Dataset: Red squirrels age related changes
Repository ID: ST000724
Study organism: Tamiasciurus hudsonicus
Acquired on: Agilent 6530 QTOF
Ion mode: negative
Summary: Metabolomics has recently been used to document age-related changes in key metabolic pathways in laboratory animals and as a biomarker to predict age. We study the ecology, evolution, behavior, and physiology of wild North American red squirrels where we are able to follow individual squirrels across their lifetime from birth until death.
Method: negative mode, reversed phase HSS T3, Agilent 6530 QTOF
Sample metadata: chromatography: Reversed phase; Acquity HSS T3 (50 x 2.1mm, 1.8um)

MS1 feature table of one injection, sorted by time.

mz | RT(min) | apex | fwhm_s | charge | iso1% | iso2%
651.203 | 3.69 | 2.1e3 | 5 | 1 | 51 | 45
487.114 | 3.69 | 2.0e3 | 9 | 1 | 32 | -
497.130 | 3.69 | 1.9e3 | 4 | - | - | -
870.256 | 3.69 | 1.5e3 | 5 | 1 | 58 | -
204.211 | 3.69 | 1.4e3 | 5 | - | - | -
649.210 | 3.69 | 1.4e3 | 5 | 1 | 57 | -
301.064 | 3.69 | 2.6e3 | 9 | 1 | 20 | -
526.235 | 3.70 | 4.4e3 | 7 | 1 | 29 | 13
489.107 | 3.70 | 2.5e3 | 8 | - | - | -
182.054 | 3.70 | 1.7e3 | 6 | - | - | -
339.059 | 3.71 | 2.2e3 | 11 | - | - | -
562.211 | 3.71 | 1.8e3 | 6 | 1 | 31 | 50
333.042 | 3.72 | 1.8e3 | 9 | - | - | -
274.068 | 3.72 | 1.5e3 | 3 | - | - | -
253.062 | 3.73 | 3.9e3 | 7 | - | - | -
215.033 | 3.76 | 2.7e3 | 20 | - | - | -
164.931 | 3.87 | 1.5e3 | 9 | - | - | -
249.037 | 3.93 | 2.1e3 | 5 | - | - | -
433.197 | 3.95 | 4.0e3 | 7 | 1 | 23 | 32
281.100 | 3.95 | 3.2e3 | 6 | 1 | 19 | -
264.110 | 3.96 | 4.5e3 | 4 | 1 | 30 | -
422.114 | 3.96 | 3.2e3 | 4 | 1 | 23 | -
473.193 | 3.96 | 2.9e3 | 4 | - | - | -
308.136 | 3.96 | 1.4e3 | 4 | - | - | -
203.002 | 3.99 | 8.3e3 | 11 | 1 | 11 | -
261.007 | 4.02 | 1.5e3 | 17 | - | - | -
180.973 | 4.04 | 1.8e3 | 26 | - | - | -
370.077 | 4.08 | 3.2e3 | 5 | 1 | 21 | -
157.050 | 4.08 | 1.9e3 | 4 | - | - | -
779.417 | 4.11 | 7.0e3 | 4 | 1 | 46 | 11
716.321 | 4.13 | 2.3e3 | 5 | 1 | 40 | -
195.052 | 4.16 | 5.8e3 | 8 | 1 | 11 | -
212.002 | 4.19 | 7.2e3 | 6 | 1 | 15 | 8
186.056 | 4.20 | 3.6e3 | 6 | - | - | -
245.128 | 4.20 | 2.5e3 | 7 | 1 | 23 | -
215.032 | 4.23 | 2.1e3 | 25 | - | - | -
625.307 | 4.27 | 4.9e3 | 5 | 1 | 29 | -
164.931 | 4.27 | 1.5e3 | 15 | - | - | -
958.533 | 4.28 | 2.0e3 | 4 | 1 | 63 | -
503.262 | 4.29 | 5.3e3 | 4 | 1 | 31 | -
179.054 | 4.30 | 1.6e3 | 23 | - | - | -
248.056 | 4.30 | 1.5e3 | 5 | - | - | -
276.000 | 4.32 | 3.1e3 | 10 | 1 | 16 | -
331.061 | 4.34 | 2.1e3 | 7 | 1 | 20 | -
367.037 | 4.36 | 3.1e3 | 7 | - | - | -
259.129 | 4.43 | 3.0e3 | 8 | 1 | 16 | -
265.030 | 4.44 | 2.0e3 | 10 | - | - | -
254.929 | 4.44 | 3.7e3 | 8 | - | - | -
289.898 | 4.44 | 1.6e3 | 9 | - | - | -
281.101 | 4.45 | 1.1e4 | 7 | 1 | 15 | -
187.014 | 4.45 | 7.3e3 | 10 | 1 | 8 | 33
158.082 | 4.45 | 2.3e3 | 13 | - | - | -
349.087 | 4.45 | 1.7e3 | 7 | - | - | -
343.069 | 4.45 | 1.5e3 | 8 | - | - | -
291.894 | 4.46 | 1.7e3 | 8 | - | - | -
259.012 | 4.47 | 2.8e3 | 11 | - | - | -
256.929 | 4.47 | 1.9e3 | 7 | - | - | -
275.106 | 4.48 | 1.5e3 | 3 | - | - | -
147.066 | 4.49 | 1.5e3 | 8 | - | - | -
145.042 | 4.49 | 2.5e3 | 6 | - | - | -
622.777 | 4.50 | 5.2e3 | 6 | 2 | 67 | -
164.836 | 4.51 | 2.1e3 | 17 | - | - | -
469.206 | 4.53 | 2.9e3 | 9 | 1 | 26 | -
153.019 | 4.54 | 6.5e3 | 14 | - | - | -
205.839 | 4.59 | 1.7e3 | 21 | - | - | -
178.977 | 4.66 | 2.2e3 | 21 | - | - | -
215.031 | 4.69 | 1.5e3 | 7 | - | - | -
164.929 | 4.70 | 1.6e3 | 19 | - | - | -
740.274 | 4.74 | 4.8e3 | 4 | 1 | 37 | 12
664.389 | 4.79 | 2.1e3 | 4 | 1 | 38 | -
254.928 | 4.83 | 1.8e3 | 4 | - | - | -
187.014 | 4.84 | 6.1e3 | 11 | - | - | -
189.012 | 4.84 | 2.4e3 | 9 | - | - | -
524.769 | 4.84 | 8.3e3 | 4 | 2 | 55 | -
265.032 | 4.84 | 1.9e3 | 5 | - | - | -
349.088 | 4.84 | 1.6e3 | 9 | - | - | -
560.746 | 4.84 | 1.5e3 | 3 | 2 | 67 | -
542.759 | 4.85 | 5.4e3 | 3 | 2 | 64 | -
282.103 | 4.86 | 1.6e3 | 4 | - | - | -
343.071 | 4.86 | 1.6e3 | 5 | - | - | -
259.012 | 4.87 | 2.7e3 | 10 | - | - | -
339.052 | 4.87 | 1.7e3 | 10 | - | - | -
317.064 | 4.88 | 8.0e3 | 8 | 1 | 17 | -
289.893 | 4.89 | 3.8e3 | 9 | - | - | -
291.892 | 4.89 | 3.0e3 | 6 | - | - | -
259.816 | 4.90 | 1.6e3 | 10 | - | - | -
330.096 | 4.91 | 4.9e3 | 8 | 1 | 18 | -
255.822 | 4.92 | 4.0e3 | 13 | - | - | -
308.113 | 4.92 | 1.8e3 | 7 | - | - | -
197.807 | 4.92 | 1.6e3 | 9 | - | - | -
366.059 | 4.93 | 3.0e3 | 7 | 1 | 24 | -
214.027 | 4.93 | 2.4e3 | 5 | - | - | -
338.892 | 4.93 | 1.9e3 | 6 | - | - | -
340.889 | 4.93 | 1.7e3 | 7 | - | - | -
246.038 | 4.94 | 3.7e3 | 8 | 1 | 13 | -
236.009 | 4.94 | 2.2e3 | 8 | - | - | -
325.860 | 4.96 | 4.0e3 | 8 | 1 | 17 | 87
353.028 | 4.97 | 8.7e3 | 9 | 1 | 18 | -
233.006 | 4.98 | 5.7e3 | 9 | 1 | 11 | -
257.819 | 4.99 | 3.8e3 | 14 | 1 | 13 | -
222.978 | 4.99 | 3.5e3 | 11 | - | - | -
254.990 | 4.99 | 1.7e3 | 5 | - | - | -
248.970 | 5.00 | 1.5e3 | 6 | - | - | -
160.842 | 5.01 | 7.8e3 | 17 | - | - | -
162.839 | 5.01 | 6.8e3 | 18 | - | - | -
581.273 | 5.03 | 2.6e3 | 4 | 1 | 42 | -
287.023 | 5.03 | 1.9e3 | 8 | - | - | -
755.416 | 5.04 | 4.2e3 | 5 | 1 | 47 | 11
713.398 | 5.04 | 3.7e3 | 5 | 1 | 50 | -
713.394 | 5.05 | 5.0e3 | 4 | 1 | 38 | -
209.068 | 5.09 | 2.9e3 | 5 | 1 | 12 | -
164.928 | 5.10 | 1.6e3 | 33 | - | - | -
203.002 | 5.13 | 9.1e3 | 6 | 1 | 11 | -
293.114 | 5.18 | 3.1e3 | 11 | - | - | -
390.060 | 5.19 | 5.4e3 | 4 | 1 | 20 | 12
215.033 | 5.21 | 1.5e3 | 28 | - | - | -
187.007 | 5.24 | 4.3e3 | 5 | 1 | 12 | -
257.071 | 5.25 | 1.5e3 | 5 | - | - | -
205.839 | 5.26 | 1.5e3 | 25 | - | - | -
230.013 | 5.29 | 8.4e3 | 6 | 1 | 15 | -
190.927 | 5.30 | 1.5e3 | 39 | - | - | -
470.189 | 5.32 | 2.0e3 | 4 | 1 | 24 | -
299.080 | 5.33 | 2.1e3 | 7 | - | - | -
321.062 | 5.34 | 3.1e3 | 7 | - | - | -
331.091 | 5.34 | 6.4e3 | 7 | 1 | 20 | -
522.282 | 5.34 | 4.8e3 | 4 | 1 | 26 | 34
554.292 | 5.34 | 2.4e3 | 4 | - | - | -
145.061 | 5.34 | 2.0e3 | 7 | - | - | -
261.103 | 5.35 | 4.2e3 | 5 | 1 | 20 | -
264.907 | 5.44 | 2.4e3 | 6 | - | - | -
273.012 | 5.44 | 1.9e3 | 6 | - | - | -
262.910 | 5.44 | 3.6e3 | 7 | - | - | -
222.015 | 5.44 | 1.8e3 | 7 | - | - | -
256.967 | 5.44 | 1.5e3 | 5 | - | - | -
263.903 | 5.44 | 1.5e3 | 8 | - | - | -
194.996 | 5.45 | 1.0e4 | 5 | 1 | 10 | -
297.064 | 5.45 | 1.0e4 | 5 | 1 | 16 | -
119.036 | 5.45 | 4.3e3 | 30 | - | - | -
263.900 | 5.45 | 1.4e3 | 11 | - | - | -
197.001 | 5.46 | 3.2e3 | 6 | - | - | -
359.036 | 5.46 | 2.1e3 | 4 | - | - | -
266.995 | 5.47 | 3.1e3 | 7 | 1 | 18 | -
261.903 | 5.47 | 2.2e3 | 10 | - | - | -
347.034 | 5.49 | 3.7e3 | 4 | 1 | 18 | -
160.842 | 5.53 | 1.1e4 | 9 | - | - | -
164.836 | 5.53 | 3.5e3 | 9 | - | - | -
255.822 | 5.54 | 7.4e3 | 5 | 1 | 9 | 100
322.982 | 5.54 | 2.3e3 | 13 | - | - | -
197.807 | 5.54 | 5.0e3 | 3 | - | - | -
195.810 | 5.54 | 3.9e3 | 4 | - | - | -
316.964 | 5.54 | 2.8e3 | 8 | 1 | 16 | -
199.805 | 5.54 | 2.4e3 | 4 | - | - | -
607.000 | 5.54 | 2.1e3 | 4 | 1 | 29 | -
464.991 | 5.54 | 1.7e3 | 6 | - | - | -
256.988 | 5.54 | 1.5e3 | 6 | - | - | -
259.816 | 5.55 | 2.5e3 | 6 | - | - | -
189.126 | 5.55 | 2.1e3 | 4 | - | - | -
205.839 | 5.55 | 2.0e3 | 49 | - | - | -
458.972 | 5.55 | 1.5e3 | 5 | - | - | -
162.839 | 5.57 | 9.7e3 | 8 | 1 | 6 | -
246.964 | 5.57 | 2.5e3 | 14 | - | - | -
255.997 | 5.57 | 2.0e3 | 7 | - | - | -
826.374 | 5.57 | 1.6e3 | 3 | 2 | 71 | -
244.966 | 5.58 | 6.3e3 | 18 | - | - | -
207.836 | 5.58 | 2.1e3 | 45 | - | - | -
263.138 | 5.63 | 1.6e3 | 5 | - | - | -
131.071 | 5.64 | 8.4e3 | 6 | 1 | 6 | -
826.455 | 5.65 | 5.8e3 | 4 | 1 | 46 | 16
943.558 | 5.76 | 2.2e3 | 4 | 1 | 48 | -
422.976 | 5.77 | 1.4e3 | 6 | - | - | -
894.445 | 5.80 | 8.0e3 | 4 | 1 | 41 | 15
151.039 | 5.80 | 2.0e3 | 6 | - | - | -
670.390 | 5.84 | 1.7e3 | 5 | 1 | 39 | -
242.944 | 5.88 | 1.5e3 | 35 | - | - | -
913.406 | 5.95 | 1.5e3 | 4 | 2 | 118 | -
569.720 | 5.96 | 1.9e3 | 7 | 2 | 64 | -
558.730 | 5.97 | 7.4e3 | 7 | 2 | 59 | -
161.045 | 5.97 | 1.6e3 | 24 | - | - | -
642.321 | 6.00 | 1.8e3 | 5 | 2 | 61 | -
599.316 | 6.00 | 3.0e3 | 4 | 1 | 28 | -
151.040 | 6.04 | 1.5e3 | 10 | - | - | -
241.119 | 6.10 | 4.5e3 | 6 | 1 | 15 | -
747.883 | 6.10 | 6.3e3 | 4 | 2 | 82 | -
765.871 | 6.11 | 2.3e3 | 4 | 2 | 62 | -
245.049 | 6.12 | 2.8e3 | 10 | - | - | -
753.393 | 6.15 | 4.8e3 | 9 | 1 | 47 | -
748.325 | 6.23 | 1.9e3 | 4 | 2 | 79 | -
217.021 | 6.24 | 1.7e3 | 10 | - | - | -
470.261 | 6.25 | 2.0e3 | 4 | 1 | 25 | -
557.294 | 6.28 | 2.0e3 | 4 | 1 | 33 | -
199.058 | 6.30 | 1.5e3 | 9 | - | - | -
261.124 | 6.30 | 1.6e3 | 5 | - | - | -
215.004 | 6.33 | 5.9e3 | 8 | - | - | -
827.369 | 6.35 | 6.1e3 | 4 | 1 | 44 | 17
849.352 | 6.36 | 1.6e3 | 4 | 1 | 58 | -
194.046 | 6.37 | 6.9e3 | 6 | 1 | 14 | -
241.120 | 6.40 | 2.5e3 | 7 | - | - | -
432.981 | 6.45 | 2.0e3 | 5 | - | - | -
429.117 | 6.48 | 1.6e3 | 7 | - | - | -
576.276 | 6.49 | 5.8e3 | 5 | 1 | 29 | -
566.248 | 6.49 | 4.6e3 | 5 | 1 | 30 | 35
397.106 | 6.50 | 4.9e3 | 5 | 1 | 27 | 36
131.071 | 6.54 | 9.1e3 | 8 | 1 | 8 | -
835.354 | 6.60 | 2.2e3 | 4 | 2 | 79 | -
215.023 | 6.61 | 1.4e3 | 2 | - | - | -
162.839 | 6.65 | 6.1e3 | 14 | - | - | -
164.835 | 6.65 | 2.2e3 | 12 | - | - | -
937.407 | 6.65 | 3.5e3 | 4 | 2 | 91 | -
734.345 | 6.66 | 3.7e3 | 4 | 1 | 37 | -
724.317 | 6.67 | 3.8e3 | 4 | 1 | 43 | 44
688.338 | 6.67 | 2.1e3 | 3 | 1 | 37 | -
670.354 | 6.70 | 1.8e3 | 5 | 1 | 48 | -
755.384 | 6.70 | 4.6e3 | 7 | 1 | 45 | -
239.144 | 6.72 | 1.8e3 | 8 | - | - | -
762.318 | 6.73 | 4.2e3 | 4 | 1 | 48 | -
381.111 | 6.74 | 4.9e3 | 7 | 1 | 23 | 34
283.133 | 6.74 | 4.7e3 | 7 | 1 | 22 | -
413.121 | 6.74 | 3.8e3 | 7 | 1 | 25 | -
403.093 | 6.75 | 1.9e3 | 6 | 1 | 28 | 38
311.158 | 6.77 | 2.1e3 | 5 | - | - | -
226.018 | 6.78 | 1.0e4 | 6 | 1 | 12 | 5
279.148 | 6.78 | 2.0e3 | 5 | - | - | -
241.119 | 6.82 | 4.6e3 | 7 | 1 | 15 | -
283.082 | 6.82 | 3.4e3 | 7 | 1 | 23 | -
131.071 | 6.85 | 2.2e3 | 8 | - | - | -
729.389 | 6.88 | 5.4e3 | 5 | 1 | 37 | 10
794.356 | 6.89 | 2.7e3 | 4 | 2 | 86 | -
174.055 | 6.97 | 1.6e3 | 11 | - | - | -
383.230 | 7.10 | 2.9e3 | 5 | 1 | 25 | -
102.957 | 7.10 | 1.7e3 | 50 | - | - | -
526.779 | 7.12 | 2.4e3 | 4 | 2 | 58 | -
242.944 | 7.13 | 1.6e3 | 63 | - | - | -
376.152 | 7.17 | 2.7e3 | 5 | 1 | 27 | -
180.973 | 7.19 | 2.1e3 | 157 | - | - | -
243.135 | 7.19 | 2.0e3 | 5 | - | - | -
696.836 | 7.21 | 1.5e3 | 4 | 2 | 73 | -
165.055 | 7.23 | 1.1e4 | 7 | 1 | 11 | -
232.995 | 7.28 | 6.3e3 | 6 | - | - | -
748.375 | 7.29 | 4.3e3 | 4 | 2 | 81 | -
766.361 | 7.29 | 1.6e3 | 4 | 2 | 78 | -
172.097 | 7.31 | 2.8e3 | 5 | - | - | -
941.931 | 7.37 | 1.6e3 | 4 | 2 | 127 | -
217.018 | 7.39 | 6.4e3 | 6 | 1 | 13 | -
760.354 | 7.46 | 1.6e3 | 4 | 2 | 67 | -
363.133 | 7.48 | 1.7e3 | 6 | - | - | -
242.995 | 7.49 | 2.2e3 | 8 | - | - | -
282.991 | 7.52 | 1.8e3 | 5 | - | - | -
280.993 | 7.53 | 2.0e3 | 5 | - | - | -
413.122 | 7.54 | 6.3e3 | 5 | 1 | 26 | 8
603.237 | 7.54 | 3.3e3 | 4 | 2 | 60 | -
585.249 | 7.55 | 9.5e3 | 4 | 2 | 64 | -
403.093 | 7.55 | 3.0e3 | 5 | 1 | 20 | 32
272.055 | 7.55 | 2.0e3 | 9 | - | - | -
444.247 | 7.55 | 2.2e3 | 4 | 1 | 31 | -
272.053 | 7.56 | 2.3e3 | 9 | - | - | -
151.039 | 7.63 | 3.8e3 | 7 | 1 | 11 | -
165.032 | 7.65 | 8.0e3 | 8 | 1 | 12 | -
222.989 | 7.65 | 1.6e3 | 6 | - | - | -
275.104 | 7.68 | 4.7e3 | 6 | - | - | -
229.017 | 7.70 | 3.3e3 | 8 | 1 | 13 | -
217.021 | 7.76 | 1.7e3 | 12 | - | - | -
174.956 | 7.79 | 6.1e3 | 182 | - | - | -
145.043 | 7.80 | 9.0e3 | 5 | 1 | 15 | -
144.045 | 7.81 | 2.6e3 | 5 | - | - | -
583.273 | 7.85 | 4.6e3 | 5 | 1 | 34 | -
161.045 | 7.85 | 1.7e3 | 62 | - | - | -
206.081 | 7.86 | 2.5e3 | 5 | - | - | -
666.359 | 7.87 | 2.8e3 | 5 | 1 | 37 | -
485.251 | 7.88 | 1.9e3 | 4 | - | - | -
140.986 | 7.94 | 3.3e3 | 224 | - | - | -
217.020 | 7.94 | 1.7e3 | 8 | - | - | -
836.388 | 7.94 | 1.4e3 | 5 | 2 | 98 | -
767.899 | 7.94 | 1.4e3 | 4 | 2 | 107 | -
164.928 | 7.95 | 1.9e3 | 162 | - | - | -
207.837 | 7.96 | 2.0e3 | 40 | - | - | -
898.459 | 8.02 | 1.6e3 | 5 | 1 | 48 | -
898.467 | 8.03 | 1.4e3 | 5 | - | - | -
196.025 | 8.05 | 4.1e3 | 7 | - | - | -
277.156 | 8.09 | 8.5e3 | 5 | 1 | 21 | -
245.092 | 8.09 | 2.0e3 | 5 | - | - | -
345.151 | 8.11 | 2.6e3 | 6 | 1 | 22 | -
242.945 | 8.17 | 1.5e3 | 37 | - | - | -
335.023 | 8.19 | 2.0e3 | 7 | - | - | -
227.001 | 8.19 | 1.6e3 | 7 | - | - | -
178.977 | 8.21 | 2.5e3 | 172 | - | - | -
518.335 | 8.24 | 2.4e3 | 4 | 1 | 27 | -
255.135 | 8.24 | 2.1e3 | 5 | - | - | -
256.955 | 8.25 | 2.5e3 | 5 | - | - | -
815.379 | 8.34 | 3.3e3 | 4 | 1 | 43 | 14
222.001 | 8.34 | 3.2e3 | 13 | - | - | -
245.048 | 8.35 | 2.3e3 | 5 | - | - | -
201.022 | 8.36 | 7.4e3 | 7 | 1 | 13 | 12
194.983 | 8.39 | 3.9e3 | 14 | 1 | 14 | -
205.012 | 8.39 | 3.8e3 | 12 | - | - | -
547.774 | 8.43 | 1.1e4 | 4 | 2 | 62 | -
565.763 | 8.43 | 3.3e3 | 5 | 2 | 69 | -
173.082 | 8.44 | 6.8e3 | 6 | 1 | 10 | -
281.044 | 8.46 | 1.4e3 | 5 | - | - | -
245.018 | 8.46 | 2.8e3 | 7 | - | - | -
962.508 | 8.47 | 2.2e3 | 5 | 1 | 58 | 25
250.988 | 8.47 | 1.4e3 | 7 | - | - | -
121.029 | 8.48 | 7.8e3 | 6 | 1 | 11 | -
189.017 | 8.48 | 4.5e3 | 6 | - | - | -
178.982 | 8.50 | 3.2e3 | 10 | - | - | -
180.974 | 8.51 | 1.9e3 | 22 | - | - | -
171.066 | 8.57 | 1.9e3 | 9 | - | - | -
178.977 | 8.57 | 1.8e3 | 4 | - | - | -
242.043 | 8.57 | 1.6e3 | 4 | - | - | -
174.056 | 8.58 | 7.3e3 | 4 | - | - | -
130.067 | 8.58 | 2.6e3 | 5 | - | - | -
671.310 | 8.59 | 1.5e3 | 3 | 2 | 60 | -
481.109 | 8.61 | 4.5e3 | 3 | 1 | 33 | -
471.073 | 8.61 | 1.9e3 | 3 | - | - | -
414.125 | 8.61 | 8.6e3 | 10 | - | - | -
771.217 | 8.61 | 2.4e3 | 3 | - | - | -
505.976 | 8.63 | 1.1e4 | 6 | 1 | 21 | 97
509.970 | 8.63 | 4.1e3 | 6 | 1 | 27 | -
816.141 | 8.64 | 1.1e4 | 7 | 1 | 49 | 77
408.131 | 8.64 | 2.3e3 | 6 | 1 | 29 | -
779.246 | 8.64 | 1.7e3 | 8 | - | - | -
385.114 | 8.64 | 1.7e3 | 8 | - | - | -
776.231 | 8.64 | 1.6e3 | 7 | - | - | -
391.140 | 8.65 | 4.7e3 | 6 | 1 | 28 | -
283.134 | 8.65 | 2.6e3 | 6 | 1 | 22 | -
239.144 | 8.66 | 7.7e3 | 6 | 1 | 21 | -
693.631 | 8.66 | 5.3e3 | 4 | - | - | -
191.019 | 8.66 | 2.1e3 | 127 | - | - | -
694.524 | 8.66 | 2.0e3 | 5 | - | - | -
143.086 | 8.66 | 3.8e3 | 5 | 1 | 13 | -
347.307 | 8.66 | 1.7e3 | 5 | - | - | -
981.538 | 8.67 | 3.7e3 | 4 | 1 | 51 | 20
775.227 | 8.67 | 3.2e3 | 8 | - | - | -
443.109 | 8.67 | 2.6e3 | 7 | - | - | -
221.133 | 8.67 | 2.3e3 | 6 | 1 | 19 | -
729.234 | 8.67 | 1.7e3 | 6 | - | - | -
445.063 | 8.67 | 1.7e3 | 5 | 1 | 33 | -
441.122 | 8.69 | 1.7e3 | 9 | - | - | -
415.127 | 8.69 | 1.7e3 | 9 | - | - | -
781.220 | 8.70 | 4.6e3 | 9 | 1 | 45 | -
475.092 | 8.70 | 4.4e3 | 11 | 1 | 31 | -
403.093 | 8.71 | 1.1e4 | 6 | 1 | 21 | 33
481.109 | 8.71 | 4.8e3 | 5 | - | - | -
783.177 | 8.71 | 1.6e3 | 10 | - | - | -
491.062 | 8.71 | 1.4e3 | 9 | 1 | 30 | -
640.197 | 8.72 | 5.0e3 | 4 | 1 | 34 | 14
471.074 | 8.72 | 2.5e3 | 6 | 1 | 26 | 46
471.008 | 8.73 | 4.0e3 | 11 | - | - | -
473.005 | 8.73 | 2.4e3 | 11 | 1 | 33 | -
640.323 | 8.74 | 1.8e3 | 5 | - | - | -
330.033 | 8.75 | 4.0e3 | 4 | 1 | 16 | 35
204.067 | 8.76 | 2.2e3 | 5 | - | - | -
217.108 | 8.87 | 2.0e3 | 9 | - | - | -
411.261 | 8.88 | 3.0e3 | 5 | 1 | 30 | -
236.092 | 8.89 | 2.5e3 | 5 | - | - | -
240.913 | 8.93 | 1.1e4 | 8 | 1 | 9 | 72
244.908 | 8.93 | 1.6e3 | 8 | - | - | -
690.797 | 8.96 | 2.2e3 | 5 | 2 | 75 | -
313.037 | 8.98 | 2.3e3 | 6 | - | - | -
223.007 | 8.99 | 3.6e3 | 7 | 1 | 12 | -
405.109 | 9.06 | 7.5e3 | 6 | 1 | 20 | 35
473.092 | 9.06 | 2.6e3 | 5 | 1 | 29 | 35
473.024 | 9.06 | 2.6e3 | 5 | - | - | -
475.020 | 9.06 | 1.9e3 | 4 | 1 | 25 | -
717.290 | 9.06 | 8.3e3 | 4 | 1 | 43 | 12
483.125 | 9.06 | 3.3e3 | 6 | 1 | 27 | -
477.108 | 9.06 | 2.2e3 | 5 | 1 | 34 | -
348.318 | 9.06 | 1.5e3 | 4 | - | - | -
507.992 | 9.07 | 1.6e3 | 5 | - | - | -
509.989 | 9.07 | 1.5e3 | 5 | 1 | 37 | 33
242.918 | 9.12 | 3.4e3 | 11 | - | - | -
617.314 | 9.12 | 1.5e3 | 5 | 1 | 36 | -
930.992 | 9.15 | 2.6e3 | 5 | 2 | 118 | -
630.288 | 9.16 | 2.3e3 | 4 | 2 | 86 | -
240.977 | 9.18 | 4.0e3 | 7 | - | - | -
820.416 | 9.21 | 1.6e3 | 6 | 1 | 61 | -
673.803 | 9.23 | 4.8e3 | 4 | 2 | 64 | -
439.161 | 9.26 | 1.8e3 | 5 | 1 | 33 | -
448.270 | 9.29 | 2.7e3 | 4 | 1 | 25 | 40
399.158 | 9.30 | 1.7e3 | 4 | - | - | -
256.955 | 9.30 | 1.5e3 | 24 | - | - | -
788.817 | 9.31 | 5.5e3 | 5 | 2 | 79 | -
785.809 | 9.31 | 2.9e3 | 4 | 2 | 95 | -
763.361 | 9.31 | 2.7e3 | 5 | 1 | 36 | -
793.294 | 9.31 | 1.7e3 | 4 | 2 | 111 | -
162.839 | 9.31 | 7.1e3 | 7 | - | - | -
817.797 | 9.31 | 1.6e3 | 5 | 2 | 73 | -
242.930 | 9.31 | 1.6e3 | 7 | - | - | -
160.842 | 9.33 | 7.1e3 | 8 | - | - | -
164.836 | 9.33 | 2.4e3 | 7 | - | - | -
213.022 | 9.37 | 7.0e3 | 16 | - | - | -
687.321 | 9.38 | 5.0e3 | 5 | 1 | 34 | 11
728.378 | 9.40 | 3.2e3 | 5 | 2 | 79 | -
710.390 | 9.41 | 9.5e3 | 5 | 2 | 69 | -
134.865 | 9.47 | 1.8e3 | 86 | - | - | -
242.940 | 9.47 | 1.6e3 | 7 | - | - | -
959.495 | 9.50 | 2.1e3 | 5 | 1 | 61 | -
197.081 | 9.51 | 6.9e3 | 6 | 1 | 12 | -
242.944 | 9.51 | 1.6e3 | 23 | - | - | -
295.028 | 9.52 | 6.1e3 | 6 | 1 | 17 | 8
345.134 | 9.56 | 2.1e3 | 7 | - | - | -
